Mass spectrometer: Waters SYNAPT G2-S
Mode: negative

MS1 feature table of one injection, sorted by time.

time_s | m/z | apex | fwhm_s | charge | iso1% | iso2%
102 | 262.002 | 2.4e3 | 6 | - | - | -
102 | 257.077 | 1.1e3 | 7 | - | - | -
102 | 145.014 | 1.0e3 | 20 | - | - | -
102 | 201.040 | 8.0e2 | 6 | - | - | -
102 | 123.009 | 7.5e2 | 5 | - | - | -
102 | 173.986 | 6.9e2 | 7 | - | - | -
102 | 333.077 | 6.8e2 | 13 | - | - | -
102 | 314.049 | 6.4e2 | 5 | - | - | -
102 | 196.061 | 3.6e2 | 10 | - | - | -
102 | 315.117 | 3.2e2 | 7 | - | - | -
103 | 293.087 | 4.1e3 | 4 | - | - | -
103 | 342.081 | 3.3e3 | 6 | - | - | -
103 | 288.017 | 3.3e3 | 6 | - | - | -
103 | 242.102 | 3.2e3 | 4 | - | - | -
103 | 243.992 | 2.9e3 | 7 | - | - | -
103 | 115.040 | 2.7e3 | 4 | - | - | -
103 | 243.134 | 2.2e3 | 6 | - | - | -
103 | 283.043 | 2.1e3 | 6 | - | - | -
103 | 375.088 | 1.2e3 | 7 | - | - | -
103 | 211.061 | 1.1e3 | 15 | - | - | -
103 | 248.059 | 9.0e2 | 6 | - | - | -
103 | 387.127 | 8.6e2 | 7 | - | - | -
103 | 299.039 | 8.3e2 | 10 | - | - | -
103 | 196.025 | 8.2e2 | 6 | - | - | -
103 | 115.004 | 6.9e2 | 8 | - | - | -
103 | 217.976 | 6.3e2 | 5 | - | - | -
103 | 249.097 | 4.2e2 | 10 | - | - | -
104 | 409.042 | 4.1e3 | 4 | - | - | -
104 | 291.017 | 3.8e3 | 9 | - | - | -
104 | 339.073 | 3.1e3 | 3 | - | - | -
104 | 491.100 | 3.0e3 | 5 | - | - | -
104 | 246.007 | 2.5e3 | 10 | - | - | -
104 | 328.066 | 2.3e3 | 4 | - | - | -
104 | 227.066 | 2.2e3 | 5 | - | - | -
104 | 129.056 | 2.2e3 | 4 | - | - | -
104 | 256.082 | 2.0e3 | 8 | - | - | -
104 | 384.091 | 2.0e3 | 6 | - | - | -
104 | 246.097 | 1.6e3 | 5 | - | - | -
104 | 228.087 | 1.5e3 | 9 | - | - | -
104 | 400.087 | 1.4e3 | 4 | - | - | -
104 | 505.114 | 1.4e3 | 3 | - | - | -
104 | 535.125 | 1.4e3 | 3 | - | - | -
104 | 398.106 | 1.2e3 | 4 | - | - | -
104 | 187.061 | 1.2e3 | 7 | - | - | -
104 | 445.096 | 1.1e3 | 13 | - | - | -
104 | 267.098 | 1.1e3 | 7 | - | - | -
104 | 295.092 | 9.3e2 | 5 | - | - | -
104 | 149.026 | 8.1e2 | 9 | - | - | -
104 | 155.034 | 7.9e2 | 8 | - | - | -
104 | 276.017 | 7.0e2 | 9 | - | - | -
104 | 344.097 | 6.0e2 | 9 | - | - | -
104 | 166.050 | 5.8e2 | 13 | - | - | -
104 | 378.080 | 4.8e2 | 5 | - | - | -
105 | 402.041 | 4.7e3 | 4 | - | - | -
105 | 277.083 | 4.3e3 | 7 | - | - | -
105 | 367.032 | 3.2e3 | 3 | - | - | -
105 | 103.004 | 3.0e3 | 4 | - | - | -
105 | 347.144 | 2.7e3 | 10 | - | - | -
105 | 157.014 | 1.9e3 | 9 | - | - | -
105 | 117.019 | 1.8e3 | 3 | - | - | -
105 | 269.032 | 1.8e3 | 10 | - | - | -
105 | 292.048 | 1.6e3 | 6 | - | - | -
105 | 257.066 | 1.4e3 | 8 | - | - | -
105 | 626.151 | 8.8e2 | 7 | - | - | -
105 | 495.082 | 8.5e2 | 5 | - | - | -
105 | 271.043 | 6.2e2 | 6 | - | - | -
105 | 394.075 | 5.9e2 | 13 | - | - | -
106 | 183.066 | 4.6e3 | 3 | - | - | -
106 | 276.053 | 4.4e3 | 5 | - | - | -
106 | 425.072 | 4.2e3 | 3 | - | - | -
106 | 265.082 | 3.4e3 | 4 | - | - | -
106 | 341.086 | 3.2e3 | 6 | - | - | -
106 | 218.012 | 2.8e3 | 7 | - | - | -
106 | 320.079 | 2.7e3 | 4 | - | - | -
106 | 305.043 | 2.7e3 | 5 | - | - | -
106 | 377.106 | 2.6e3 | 9 | - | - | -
106 | 273.108 | 2.3e3 | 4 | - | - | -
106 | 331.101 | 2.1e3 | 6 | - | - | -
106 | 265.001 | 1.8e3 | 4 | - | - | -
106 | 349.112 | 1.6e3 | 9 | - | - | -
106 | 241.046 | 1.2e3 | 3 | - | - | -
106 | 261.054 | 1.1e3 | 10 | - | - | -
106 | 169.050 | 8.6e2 | 9 | - | - | -
106 | 372.090 | 6.6e2 | 10 | - | - | -
106 | 271.056 | 5.8e2 | 6 | - | - | -
107 | 139.040 | 4.4e3 | 4 | - | - | -
107 | 162.023 | 4.3e3 | 9 | - | - | -
107 | 317.133 | 3.4e3 | 4 | - | - | -
107 | 345.080 | 2.8e3 | 5 | - | - | -
107 | 563.156 | 2.8e3 | 3 | - | - | -
107 | 383.099 | 2.6e3 | 6 | - | - | -
107 | 232.027 | 2.6e3 | 5 | - | - | -
107 | 323.132 | 2.4e3 | 5 | - | - | -
107 | 319.058 | 2.4e3 | 7 | - | - | -
107 | 229.975 | 2.1e3 | 3 | - | - | -
107 | 429.100 | 1.9e3 | 8 | - | - | -
107 | 262.038 | 1.3e3 | 6 | - | - | -
107 | 358.112 | 1.1e3 | 6 | - | - | -
107 | 466.094 | 9.8e2 | 6 | - | - | -
107 | 431.115 | 9.5e2 | 11 | - | - | -
107 | 198.077 | 8.7e2 | 12 | - | - | -
108 | 329.085 | 4.7e3 | 7 | - | - | -
108 | 359.060 | 4.3e3 | 5 | - | - | -
108 | 172.061 | 3.3e3 | 5 | - | - | -
108 | 343.101 | 3.2e3 | 4 | - | - | -
108 | 175.061 | 2.9e3 | 4 | - | - | -
108 | 178.984 | 2.7e3 | 6 | - | - | -
108 | 403.122 | 2.4e3 | 8 | - | - | -
108 | 143.035 | 2.0e3 | 3 | - | - | -
108 | 307.046 | 1.6e3 | 3 | - | - | -
108 | 314.134 | 1.5e3 | 8 | - | - | -
108 | 200.093 | 1.4e3 | 9 | - | - | -
108 | 260.023 | 1.4e3 | 10 | - | - | -
108 | 254.980 | 1.3e3 | 8 | - | - | -
108 | 332.144 | 1.2e3 | 6 | - | - | -
108 | 244.028 | 1.0e3 | 6 | - | - | -
108 | 351.127 | 9.9e2 | 16 | - | - | -
108 | 195.031 | 8.8e2 | 9 | - | - | -
108 | 437.037 | 7.9e2 | 8 | - | - | -
108 | 321.118 | 7.3e2 | 6 | - | - | -
108 | 147.012 | 6.0e2 | 7 | - | - | -
108 | 229.071 | 5.1e2 | 9 | - | - | -
109 | 509.056 | 4.8e3 | 6 | - | - | -
109 | 359.095 | 4.6e3 | 6 | - | - | -
109 | 449.090 | 3.8e3 | 3 | - | - | -
109 | 165.056 | 3.6e3 | 5 | - | - | -
109 | 159.032 | 3.2e3 | 5 | - | - | -
109 | 236.058 | 2.8e3 | 6 | - | - | -
109 | 124.040 | 2.6e3 | 6 | - | - | -
109 | 330.082 | 2.5e3 | 8 | - | - | -
109 | 196.061 | 2.2e3 | 5 | - | - | -
109 | 301.139 | 1.9e3 | 6 | - | - | -
109 | 193.050 | 1.7e3 | 5 | - | - | -
109 | 350.053 | 1.6e3 | 8 | - | - | -
109 | 246.043 | 1.6e3 | 5 | - | - | -
109 | 227.055 | 1.2e3 | 8 | - | - | -
109 | 211.027 | 1.2e3 | 4 | - | - | -
109 | 267.053 | 9.8e2 | 8 | - | - | -
109 | 291.107 | 9.6e2 | 11 | - | - | -
109 | 230.103 | 8.4e2 | 8 | - | - | -
109 | 253.072 | 5.5e2 | 5 | - | - | -
110 | 131.035 | 4.4e3 | 5 | - | - | -
110 | 355.065 | 4.3e3 | 5 | - | - | -
110 | 109.029 | 4.2e3 | 5 | - | - | -
110 | 373.075 | 4.0e3 | 6 | - | - | -
110 | 337.107 | 3.4e3 | 7 | - | - | -
110 | 352.103 | 3.3e3 | 6 | - | - | -
110 | 389.069 | 2.9e3 | 7 | - | - | -
110 | 322.095 | 2.9e3 | 5 | - | - | -
110 | 447.110 | 2.8e3 | 7 | - | - | -
110 | 275.112 | 2.8e3 | 7 | - | - | -
110 | 333.026 | 2.1e3 | 6 | - | - | -
110 | 193.035 | 2.1e3 | 9 | - | - | -
110 | 226.072 | 1.4e3 | 5 | - | - | -
110 | 352.065 | 1.1e3 | 11 | - | - | -
110 | 154.051 | 8.3e2 | 7 | - | - | -
110 | 273.097 | 7.3e2 | 5 | - | - | -
110 | 333.116 | 5.1e2 | 10 | - | - | -
112 | 197.045 | 4.6e3 | 6 | - | - | -
112 | 262.986 | 4.4e3 | 5 | - | - | -
112 | 277.119 | 4.1e3 | 5 | - | - | -
112 | 270.108 | 3.6e3 | 5 | - | - | -
112 | 288.107 | 3.0e3 | 5 | - | - | -
112 | 366.080 | 3.0e3 | 9 | - | - | -
112 | 264.090 | 2.7e3 | 7 | - | - | -
112 | 305.085 | 2.7e3 | 4 | - | - | -
112 | 244.082 | 2.4e3 | 8 | - | - | -
112 | 231.087 | 1.7e3 | 5 | - | - | -
112 | 362.089 | 1.7e3 | 9 | - | - | -
112 | 419.026 | 1.5e3 | 6 | - | - | -
112 | 241.034 | 1.4e3 | 8 | - | - | -
112 | 289.037 | 1.3e3 | 11 | - | - | -
112 | 283.128 | 1.1e3 | 8 | - | - | -
112 | 240.051 | 1.1e3 | 6 | - | - | -
112 | 364.106 | 1.1e3 | 5 | - | - | -
112 | 348.085 | 9.5e2 | 16 | - | - | -
112 | 178.051 | 7.0e2 | 9 | - | - | -
113 | 291.017 | 3.9e3 | 5 | - | - | -
113 | 108.021 | 3.6e3 | 3 | - | - | -
113 | 335.043 | 3.0e3 | 7 | - | - | -
113 | 282.988 | 2.9e3 | 6 | - | - | -
113 | 272.022 | 1.8e3 | 6 | - | - | -
113 | 366.123 | 1.7e3 | 9 | - | - | -
113 | 272.991 | 1.5e3 | 27 | - | - | -
114 | 303.017 | 3.9e3 | 4 | - | - | -
114 | 278.070 | 3.1e3 | 9 | - | - | -
114 | 124.007 | 2.1e3 | 20 | - | - | -
114 | 450.104 | 2.0e3 | 4 | - | - | -
114 | 184.061 | 1.8e3 | 10 | - | - | -
114 | 256.028 | 1.6e3 | 3 | - | - | -
114 | 292.085 | 1.5e3 | 8 | - | - | -
114 | 435.021 | 1.1e3 | 4 | - | - | -
114 | 367.065 | 9.3e2 | 11 | - | - | -
114 | 423.057 | 9.1e2 | 10 | - | - | -
114 | 437.073 | 7.5e2 | 5 | - | - | -
114 | 283.987 | 6.2e2 | 5 | - | - | -
115 | 427.016 | 3.6e3 | 5 | - | - | -
115 | 149.024 | 1.5e3 | 3 | - | - | -
115 | 165.020 | 8.9e2 | 11 | - | - | -
116 | 270.007 | 4.6e3 | 4 | - | - | -
